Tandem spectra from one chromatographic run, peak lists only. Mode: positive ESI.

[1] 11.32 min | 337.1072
strong (>30%): 337.1069
medium (5-30%): 76.0167 83.0775 146.0682 151.0734 151.0979 194.8732 209.1167 219.0693 226.2157 276.1126 284.2650 321.3186 335.2262

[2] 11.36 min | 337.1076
strong (>30%): 337.1045
medium (5-30%): 81.0740 117.0679 164.0739 166.0670 214.8755 227.0849 249.0872 254.2490 259.8691 298.1413 317.0343 319.2938 335.2333

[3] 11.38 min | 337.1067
strong (>30%): 337.1052
medium (5-30%): 83.0861 114.1316 125.1340 135.0114 137.0558 221.1217 256.2206 291.1604 331.8922 335.2147
weak (<5%): 202.0952 217.0998 321.3274

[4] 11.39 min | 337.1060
strong (>30%): 337.1069
medium (5-30%): 103.0777 153.0216 179.0925 253.1240 260.0072 277.1868 290.9036 297.3424 317.2008 331.9568 335.1433 335.2373
weak (<5%): 218.8682

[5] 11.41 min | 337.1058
strong (>30%): 337.1053
medium (5-30%): 244.0754 335.2190 335.2967
weak (<5%): 212.1003 221.9673 242.8512 251.0879 292.2559 312.9015 319.2888 322.3307 329.9939 335.1872

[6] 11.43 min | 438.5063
strong (>30%): 438.5039
weak (<5%): 113.0616 170.0056 202.0365 212.0624 226.2526 244.2723 253.1560 333.1792 391.8407 395.1685 399.2384 416.7410 423.2014

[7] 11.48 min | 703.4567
strong (>30%): 703.4571
medium (5-30%): 184.0743
weak (<5%): 99.0810 104.1045 119.0870 125.0023 185.0492 185.0771 257.1169 445.1198 561.5312 699.5185 699.9501 701.4163

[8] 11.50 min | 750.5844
strong (>30%): 750.5864
medium (5-30%): 364.2596 385.2769 386.2800 607.5084 609.5239 610.5319 748.5264
weak (<5%): 184.0767 266.2852 279.2714 354.2771 608.5186 747.4682

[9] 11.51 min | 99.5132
strong (>30%): 97.0106 99.5143
medium (5-30%): 88.0065 91.5053 97.2374 97.5142

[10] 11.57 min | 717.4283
strong (>30%): 497.2794 575.5043 717.4277
medium (5-30%): 184.0711 194.1673 213.0613 243.1368 299.8698 441.2464 498.2833 499.2892 576.5090 576.5529 577.5146

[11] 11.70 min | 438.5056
strong (>30%): 438.5054
medium (5-30%): 349.1897
weak (<5%): 80.9481 90.9779 120.9814 154.9924 181.0183 194.0855 197.0824 229.8543 340.3106 367.2046 375.1929 396.0570

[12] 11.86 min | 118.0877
strong (>30%): 118.0880
medium (5-30%): 116.9725 117.9599 117.9801
weak (<5%): 117.0776

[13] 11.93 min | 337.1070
strong (>30%): 337.1076
medium (5-30%): 107.0497 116.9739 125.1540 135.0035 149.1340 227.9973 293.8648 297.3148 335.1868 335.2278 335.2661
weak (<5%): 216.1234 319.2862

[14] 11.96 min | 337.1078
strong (>30%): 83.0851 128.0847 135.1185 151.1005 156.9920 191.0848 201.1518 223.0885 253.9157 266.2566 319.3084 335.1630 335.2085 335.2580

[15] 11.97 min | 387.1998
strong (>30%): 385.2607 387.2002
medium (5-30%): 160.1030 197.0732 216.8340 239.1093 247.9493 282.8090 285.0827 295.9843 322.2298 385.0407 385.1432 385.2167

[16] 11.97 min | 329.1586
strong (>30%): 329.1597
medium (5-30%): 91.9806 162.9095 194.8687 198.8684 207.1217 239.8752 258.8898 262.8976 271.1023 282.2811 286.9225 327.2136 327.2736

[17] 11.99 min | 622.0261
strong (>30%): 619.3737 622.0306
medium (5-30%): 203.1307 246.9196 269.9367 287.1807 413.9758 540.0175 573.3552 620.3703
weak (<5%): 136.1030 475.9846 599.0065 620.4154

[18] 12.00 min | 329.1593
strong (>30%): 329.1619
medium (5-30%): 109.1026 215.0870 258.8900 260.9527 263.8951 279.9244 282.2907 283.0224 283.1614 286.3201 286.8947 321.9827 327.1698

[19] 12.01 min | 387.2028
strong (>30%): 385.2576 387.2022
medium (5-30%): 82.9455 171.0256 190.8990 223.0266 327.1544 335.3097 339.3390 340.7924 341.1984 363.1118 385.1863 385.2193

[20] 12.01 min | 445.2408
strong (>30%): 399.2365 445.2435
medium (5-30%): 207.1608 357.1885 386.7560 387.1952 443.2411 443.2980 443.3285
weak (<5%): 184.0743 279.2784 285.9720 341.1790 420.9653

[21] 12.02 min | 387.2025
strong (>30%): 385.2624 387.2025
medium (5-30%): 186.8651 215.9560 217.0997 239.1200 268.9612 283.1718 284.7896 290.1374 341.1942 368.2817 372.9906 381.9615

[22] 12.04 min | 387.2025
strong (>30%): 385.2574 387.2003
medium (5-30%): 80.9478 218.9168 242.8450 302.8176 302.9071 322.9455 341.1940 342.7781 344.8368 347.0299 371.2743 385.2949

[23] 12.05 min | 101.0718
strong (>30%): 101.0714
medium (5-30%): 98.0105

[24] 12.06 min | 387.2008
strong (>30%): 385.2505 387.1974
medium (5-30%): 110.0687 115.9673 249.9133 263.0644 305.3100 324.1402 324.8391 338.8463 339.3439 341.1934 346.2406 362.9975

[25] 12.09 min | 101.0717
strong (>30%): 101.0723
medium (5-30%): 89.0040

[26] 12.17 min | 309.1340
strong (>30%): 309.1352
medium (5-30%): 80.9463 109.0682 137.9648 151.0010 220.1559 235.1010 239.1322 261.2348 268.3038 270.2814 292.1592 307.1667 307.2158

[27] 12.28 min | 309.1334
strong (>30%): 309.1350
medium (5-30%): 80.9496 118.9678 122.0301 141.9859 156.1035 173.0979 237.1256 291.2118 292.2281 307.0918 307.1219 307.1926
weak (<5%): 170.0047

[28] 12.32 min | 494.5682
strong (>30%): 494.5665
weak (<5%): 87.0451 133.0879 135.0062 136.9691 171.0095 203.8931 242.2822 243.9667 265.1043 445.6786 452.8034 461.7650 491.2873

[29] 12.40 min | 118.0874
strong (>30%): 118.0866
medium (5-30%): 114.9554

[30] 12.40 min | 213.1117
strong (>30%): 130.0867 213.1129
medium (5-30%): 125.0555 131.0908 145.0401 147.0507 153.1647 155.0533 168.0481

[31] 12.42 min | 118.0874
strong (>30%): 118.0879
weak (<5%): 78.9289

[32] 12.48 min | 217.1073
strong (>30%): 217.1085
medium (5-30%): 133.9307 151.9435 153.9392 170.9502 175.9484 203.0593

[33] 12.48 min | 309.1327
strong (>30%): 309.1332
medium (5-30%): 217.0435 221.0671 235.1115 240.9021 268.2990 271.2804 275.0083 286.0198 307.1560 307.2247
weak (<5%): 183.0751

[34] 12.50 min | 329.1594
strong (>30%): 329.1593
medium (5-30%): 134.9790 163.0038 223.8959 224.8645 234.9133 235.8940 258.8780 263.8916 265.8957 283.1230 283.9025 286.9158 305.9815

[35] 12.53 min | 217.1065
strong (>30%): 217.1071
medium (5-30%): 123.0807 132.9830 133.9306 135.9067 148.9198 150.9766 151.9451 161.0989 174.9524 176.9545 205.1349
weak (<5%): 80.9486 90.9787

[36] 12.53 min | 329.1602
strong (>30%): 281.9033 329.1582
medium (5-30%): 118.9699 135.0028 145.1042 158.9664 190.9032 192.8887 235.8958 258.0020 263.8921 267.0593 277.2161 283.1554

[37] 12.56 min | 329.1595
strong (>30%): 329.1596
medium (5-30%): 90.9758 121.0927 140.0683 186.1560 230.8872 232.8533 235.8944 236.8920 240.2800 281.9006 283.1548 295.2187 302.8309

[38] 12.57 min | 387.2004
strong (>30%): 385.2613 387.1989
medium (5-30%): 80.9468 87.0447 117.9588 118.9806 133.0876 169.0037 216.9199 250.9069 339.3468 370.2944 383.3361
weak (<5%): 223.0704

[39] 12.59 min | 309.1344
strong (>30%): 309.1323
medium (5-30%): 80.9483 103.0546 172.9810 185.8906 222.2291 233.1162 240.9050 250.0250 270.2817 273.9825 307.1579 307.1879
weak (<5%): 82.9438

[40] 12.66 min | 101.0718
strong (>30%): 101.0696
medium (5-30%): 98.0096

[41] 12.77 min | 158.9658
strong (>30%): 90.9773

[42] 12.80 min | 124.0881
strong (>30%): 124.0880
weak (<5%): 83.0620

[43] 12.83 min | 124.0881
strong (>30%): 124.0882
weak (<5%): 83.0530

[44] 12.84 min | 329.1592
strong (>30%): 329.1622
medium (5-30%): 112.0987 142.0891 149.0606 214.9574 223.1171 245.8848 263.8938 265.8896 280.9140 281.8996 284.1558 286.8796 297.2791

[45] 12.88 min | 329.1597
strong (>30%): 329.1584
medium (5-30%): 90.9672 135.0060 158.9671 235.9146 245.1313 263.8950 281.8963 282.9051 283.1599 285.9303 286.9059 286.9892 327.3315

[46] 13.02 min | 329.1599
strong (>30%): 329.1600
medium (5-30%): 90.9738 91.9806 158.9624 186.9808 194.8714 212.8794 237.0788 253.9045 266.8920 272.9688 281.9001 286.9875 327.2734

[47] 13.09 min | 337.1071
strong (>30%): 335.2219 337.1050
medium (5-30%): 132.9913 135.0040 135.1615 135.9695 137.0565 141.1059 178.1312 215.1579 235.2401 280.1273 292.1388 297.3364

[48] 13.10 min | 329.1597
strong (>30%): 329.1619
medium (5-30%): 90.9774 135.9692 138.1011 158.9629 222.8745 247.8816 264.8931 283.1586 284.1572 302.8200 313.9676 327.2121 327.2826

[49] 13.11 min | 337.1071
strong (>30%): 135.0050 337.1074
medium (5-30%): 164.1216 192.9648 194.1000 208.9202 216.9218 221.1582 223.1404 224.9249 267.0553 335.1556 335.2220 335.2578

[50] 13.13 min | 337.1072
strong (>30%): 337.1048
medium (5-30%): 107.9686 125.1411 134.9936 251.1622 335.1727 335.2208
weak (<5%): 252.9183 299.9631

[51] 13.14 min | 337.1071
strong (>30%): 337.1071
medium (5-30%): 190.9721 206.0658 220.1634 262.1838 270.9765 277.2252 279.1568 297.1383 302.2296 335.1918 335.2224

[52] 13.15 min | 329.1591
strong (>30%): 329.1580
medium (5-30%): 90.9734 146.9949 159.0304 162.9973 178.2106 202.9794 212.8860 237.1105 243.1388 263.8441 263.8915 281.8999 291.0762

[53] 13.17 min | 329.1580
strong (>30%): 329.1613
medium (5-30%): 91.9823 135.0064 147.0088 153.1180 168.9665 193.0912 235.8959 263.9045 265.8903 280.9055 281.8957 282.2910 327.3865

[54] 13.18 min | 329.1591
strong (>30%): 329.1566
medium (5-30%): 118.9704 158.9635 211.8840 229.1060 245.8878 279.9008 283.1512 283.9004 290.9652 292.2572 310.2077 327.1435 327.2591

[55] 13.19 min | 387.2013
strong (>30%): 385.2604 387.2014
medium (5-30%): 253.0999 341.1815 343.9839 384.7091 385.2050 385.2966
weak (<5%): 90.9742 135.0044 151.0017 162.9960 261.0778 339.3412

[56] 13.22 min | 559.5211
strong (>30%): 559.5187
weak (<5%): 87.0425 90.0647 99.0826 133.0888 189.0463 264.1115 301.8625 304.0989 515.3021 515.3349 556.3651 557.0417 557.3710

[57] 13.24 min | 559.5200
strong (>30%): 559.5190
weak (<5%): 457.2711 513.3347 515.3220 516.3439 517.1266 536.8811 537.3521 556.3662 556.4094 556.5356 557.2338 557.3647 557.5072

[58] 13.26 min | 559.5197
strong (>30%): 559.5165
weak (<5%): 87.0421 118.0812 227.0733 402.1101 467.1796 507.8356 515.3132 516.3246 556.3694 556.4159 557.3571 557.4144 557.4446

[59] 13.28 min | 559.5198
strong (>30%): 559.5204
weak (<5%): 101.0705 157.1154 283.9625 302.1509 413.0492 429.0145 454.2177 480.3579 515.3099 536.3730 556.4110 556.4449 557.4004

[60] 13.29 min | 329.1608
strong (>30%): 329.1599
medium (5-30%): 128.9697 135.0034 163.0000 176.0618 212.8773 233.8470 248.8604 263.8960 281.9725 283.1576 286.9116 327.2750 327.3548

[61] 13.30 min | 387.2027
strong (>30%): 385.2578 387.2027
medium (5-30%): 134.9810 147.1192 216.9268 283.1591 342.1994 343.9776
weak (<5%): 103.0748 172.2097 247.1336 285.9486 294.9735 313.3468

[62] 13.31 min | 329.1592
strong (>30%): 329.1605
medium (5-30%): 90.9770 91.0998 117.9656 127.0741 135.0105 230.8926 234.9054 236.8808 242.2903 247.8373 258.9553 281.8988 283.1581

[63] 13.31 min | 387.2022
strong (>30%): 385.2578 387.2000
medium (5-30%): 90.9753 148.9349 184.9720 283.1648 341.1935 385.1531 385.2939
weak (<5%): 269.1735 289.0057 315.1111 343.2136 369.3187

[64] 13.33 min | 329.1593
strong (>30%): 329.1606
medium (5-30%): 90.9752 158.9682 245.8953 262.8906 268.8264 279.9006 281.9051 284.1530
weak (<5%): 119.9688 264.8759 281.9632 282.0298 310.2088

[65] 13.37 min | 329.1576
strong (>30%): 329.1558
medium (5-30%): 80.9496 90.9785 91.0126 115.9632 135.0068 155.1499 158.9655 236.8972 248.8988 270.9270 286.9864 287.1338 327.1867

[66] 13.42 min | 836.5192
strong (>30%): 836.5179
medium (5-30%): 167.9834 184.0750 185.0768 487.2248 552.2350 832.5764 833.5827
weak (<5%): 176.9983 185.9930 329.2465 652.5404 773.5241 834.5743

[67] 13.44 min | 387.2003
strong (>30%): 385.2575 387.2025
medium (5-30%): 195.1569 208.9644 230.0415 283.1626 304.9809 317.2067 318.1338 341.1986 385.0550
weak (<5%): 90.9764 232.9368 260.1275

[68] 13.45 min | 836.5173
strong (>30%): 836.5192
medium (5-30%): 146.9867 167.9811 184.0751 185.0755 185.9907 373.2116 465.2417 487.2215 552.2570 649.5125 773.5125 832.5912 833.5794

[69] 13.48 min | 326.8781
strong (>30%): 90.9804 230.8744 233.9017 261.8932 262.8996 325.2626
medium (5-30%): 176.9727 194.8664 215.8977 243.8990 245.8828 251.9140 279.9033 302.8643

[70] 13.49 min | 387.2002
strong (>30%): 385.2583 387.2008
medium (5-30%): 80.9471 216.9241 225.1094 341.2000 385.1927 385.2914
weak (<5%): 114.0951 192.0245 293.1353 318.0906 385.1301 385.3642

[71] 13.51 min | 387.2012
strong (>30%): 385.2553 387.2023
medium (5-30%): 80.9388 339.3513 341.1927
weak (<5%): 158.9610 174.0495 175.1135 317.0019 339.1055 339.2162 345.1469 384.7153 385.3061

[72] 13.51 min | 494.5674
strong (>30%): 494.5678
weak (<5%): 130.1001 213.0270 231.0630 254.1096 261.8818 264.0900 297.1842 302.8179 365.0182 366.9316 406.9802 448.8216 475.4365

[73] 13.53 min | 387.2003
strong (>30%): 387.2025
medium (5-30%): 90.9795 203.0077 385.1938 385.2639
weak (<5%): 100.1374 148.0506 218.9136 247.2114 285.1840 304.9223 341.1699 344.9872 384.4051

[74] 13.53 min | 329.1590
strong (>30%): 329.1578
medium (5-30%): 90.9767 104.0223 158.9648 177.1275 210.9941 245.1572 256.8891 263.8962 263.9637 282.8983 286.3226 286.9852 327.2249

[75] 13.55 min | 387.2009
strong (>30%): 385.2597 387.1981
medium (5-30%): 181.0902 216.9238 327.2707 347.2291 385.2070
weak (<5%): 135.0039 158.9620 193.1119 267.2079 270.0153 341.1952 384.2786

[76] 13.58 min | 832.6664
strong (>30%): 832.6662
medium (5-30%): 829.5549
weak (<5%): 146.9819 184.0763 203.0540 624.5124 645.4908 646.4913 670.6089 769.4778 770.4806 773.5209 828.5544 830.5536

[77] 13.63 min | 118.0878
strong (>30%): 118.0874
medium (5-30%): 116.9698 117.9579 117.9787 118.1218

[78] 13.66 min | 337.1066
strong (>30%): 337.1079
medium (5-30%): 135.0054 154.1321 158.0273 167.9161 169.2029 184.2077 190.9021 207.1006 223.0145 251.1624 333.9130 335.1194 335.2269

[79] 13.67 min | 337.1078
strong (>30%): 337.1049
medium (5-30%): 107.9670 136.0129 187.7970 261.9883 269.9984 283.1731 296.1900 319.2541 335.2002
weak (<5%): 160.0710 190.0827 270.9822 319.2814

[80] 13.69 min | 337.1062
strong (>30%): 337.1092
medium (5-30%): 90.9788 128.1101 135.0017 165.1579 212.1389 220.9573 312.1373 319.2675 335.1269
weak (<5%): 266.0210

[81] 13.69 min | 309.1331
strong (>30%): 309.1325
medium (5-30%): 90.9761 117.0930 140.9738 158.9683 242.8499 258.9102 261.9836 268.2958 269.3099 284.0019 307.1928

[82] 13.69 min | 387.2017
strong (>30%): 385.2562 387.2025
medium (5-30%): 341.2003 384.7161 385.1806 385.2133
weak (<5%): 252.8800 283.1559 341.1630

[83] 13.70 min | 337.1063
strong (>30%): 337.1039
medium (5-30%): 90.9762 133.9736 135.0021 184.8855 193.1768 207.1643 220.9503 269.8243 270.9814 319.2444 335.2282
weak (<5%): 268.9912

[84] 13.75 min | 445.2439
strong (>30%): 445.2389
medium (5-30%): 399.2385 443.2698 443.3224
weak (<5%): 136.0563 178.9809 185.8920 192.9543 216.9287 274.8823 283.1440 284.8525 383.2863 443.2017

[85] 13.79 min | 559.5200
strong (>30%): 559.5197
weak (<5%): 132.9878 135.0043 145.0904 226.9140 270.9847 422.8609 469.3867 515.3140 518.9822 556.4248 556.5333 557.3754 557.4880

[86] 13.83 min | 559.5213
strong (>30%): 559.5221
medium (5-30%): 556.3729
weak (<5%): 81.0319 87.0442 101.0694 242.2849 254.2400 287.9508 412.2658 413.2050 437.3312 457.2807 510.9401 556.4333

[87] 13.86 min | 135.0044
strong (>30%): 135.0052
medium (5-30%): 94.8986 111.5162

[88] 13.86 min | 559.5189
strong (>30%): 559.5201
medium (5-30%): 87.0446
weak (<5%): 99.8637 131.0376 132.9918 135.0063 216.9256 220.8588 226.9554 270.9802 457.2838 500.1491 515.3253 557.3715

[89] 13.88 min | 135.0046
strong (>30%): 135.0035
medium (5-30%): 89.1691 123.9607

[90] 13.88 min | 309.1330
strong (>30%): 309.1324
medium (5-30%): 90.9790 168.1411 243.9893 268.1555 268.3042 269.2880 280.1178 292.1914 307.1480
weak (<5%): 267.0406

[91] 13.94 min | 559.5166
strong (>30%): 559.5180
medium (5-30%): 87.0448
weak (<5%): 203.1263 203.1442 235.1606 504.2816 515.3190 519.1564 524.3324 556.0098 556.3138 556.3858 557.3660 557.9095

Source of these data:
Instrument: maXis
Run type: pooled QC
Dataset: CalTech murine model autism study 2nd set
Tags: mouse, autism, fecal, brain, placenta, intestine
